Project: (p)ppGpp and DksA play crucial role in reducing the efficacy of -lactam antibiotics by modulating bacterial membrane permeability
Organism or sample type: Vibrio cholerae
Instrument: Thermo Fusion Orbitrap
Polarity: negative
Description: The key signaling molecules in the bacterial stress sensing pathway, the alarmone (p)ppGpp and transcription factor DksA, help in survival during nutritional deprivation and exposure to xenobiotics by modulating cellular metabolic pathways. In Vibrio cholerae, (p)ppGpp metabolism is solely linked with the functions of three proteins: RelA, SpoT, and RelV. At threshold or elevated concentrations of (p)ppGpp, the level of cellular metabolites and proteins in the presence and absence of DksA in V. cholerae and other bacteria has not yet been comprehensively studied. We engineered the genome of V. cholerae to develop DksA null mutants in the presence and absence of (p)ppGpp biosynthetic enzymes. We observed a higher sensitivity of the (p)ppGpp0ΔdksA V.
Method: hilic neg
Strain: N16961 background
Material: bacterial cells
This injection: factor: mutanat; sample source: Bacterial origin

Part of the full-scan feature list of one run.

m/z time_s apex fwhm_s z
296.9269 483 7.6e3 34 -
146.0457 483 7.6e3 87 -
606.8588 483 7.5e3 44 -
646.8771 483 5.4e3 69 -
314.8980 483 5.3e3 71 -
103.0399 483 5.0e3 16 -
135.0311 483 4.9e3 12 -
524.9386 484 1.8e4 48 -
482.9280 484 1.1e4 58 -
664.9005 484 8.8e3 41 -
404.9143 484 6.0e3 51 -
500.9515 484 6.0e3 46 -
704.8363 484 5.6e3 44 -
236.9713 484 5.4e3 182 -
214.9237 484 5.2e3 48 -
254.9421 486 1.4e4 133 -
442.9095 486 8.2e3 44 -
460.9587 486 7.9e3 32 -
338.9373 486 6.5e3 43 -
662.9083 486 6.5e3 44 -
146.9658 486 6.0e3 30 -
426.0224 486 5.5e3 99 -
556.9439 486 5.0e3 106 -
462.9381 486 4.9e3 42 -
96.0089 486 4.8e3 21 -
320.9140 488 1.9e4 71 -
442.9355 488 1.8e4 69 -
400.9249 488 1.2e4 71 -
360.9065 488 8.3e3 34 -
516.9255 488 7.8e3 34 -
622.8328 488 6.8e3 39 -
435.2698 488 5.9e3 119 -
141.4636 488 5.6e3 9 -
256.9344 488 5.5e3 44 -
638.8640 488 5.4e3 69 -
376.9637 490 1.7e4 140 -
418.8909 490 1.4e4 89 -
680.8749 490 8.0e3 85 -
274.8875 490 5.0e3 119 -
582.9805 490 4.7e3 25 -
640.8573 490 4.6e3 23 -
500.8938 491 1.3e4 48 -
582.8971 491 1.3e4 44 -
378.9558 491 1.0e4 53 -
540.8867 491 9.1e3 43 -
387.2755 491 7.7e3 35 -
420.8885 491 7.1e3 53 -
141.0015 491 6.2e3 11 -
296.8695 491 5.3e3 53 -
362.9305 491 4.4e3 16 -
133.0141 493 3.2e4 35 -
458.8837 493 8.2e3 44 -
134.8648 493 7.4e3 115 -
630.8198 493 5.9e3 43 -
356.8906 493 5.3e3 60 -
143.9154 493 5.2e3 108 -
354.9112 493 4.6e3 18 -
396.8438 493 4.4e3 35 -
580.9052 495 6.3e3 76 -
159.1138 497 5.7e4 9 -
476.8495 497 5.2e3 39 -
696.8489 497 5.0e3 18 -
336.9453 498 1.8e4 66 -
434.9223 498 1.1e4 101 -
622.9158 498 1.1e4 51 -
322.9112 498 6.7e3 67 -
155.0712 498 5.4e3 41 -
127.0399 498 4.6e3 23 -
134.8945 500 2.9e4 511 -
360.9324 500 2.4e4 177 -
238.9108 500 2.3e4 119 -
540.9126 500 1.3e4 92 -
614.8458 500 7.9e3 48 -
502.8915 500 6.3e3 41 -
600.8687 500 5.2e3 71 -
89.0242 502 4.8e4 44 -
115.0763 502 3.3e4 126 -
94.9249 502 2.7e4 220 -
336.8880 502 2.0e4 165 -
598.8713 504 1.0e4 94 -
376.8805 504 8.6e3 55 -
556.8607 504 6.9e3 81 -
380.9350 504 6.5e3 51 -
482.8707 504 5.5e3 74 -
280.9086 504 5.5e3 43 -
378.8724 504 5.3e3 35 -
574.8280 504 5.2e3 74 -
318.9218 506 1.5e4 128 -
240.9080 506 9.0e3 106 -
296.9528 506 7.1e3 179 -
196.9001 506 6.0e3 92 -
410.8779 506 5.6e3 71 -
256.9393 506 5.3e3 74 -
203.0231 506 5.3e3 25 -
132.0202 506 5.1e3 19 -
338.9426 507 6.5e3 94 -
638.8067 507 6.2e3 60 -
576.8239 507 6.1e3 12 -
151.0611 509 1.1e4 597 -
246.0499 509 5.4e3 9 -
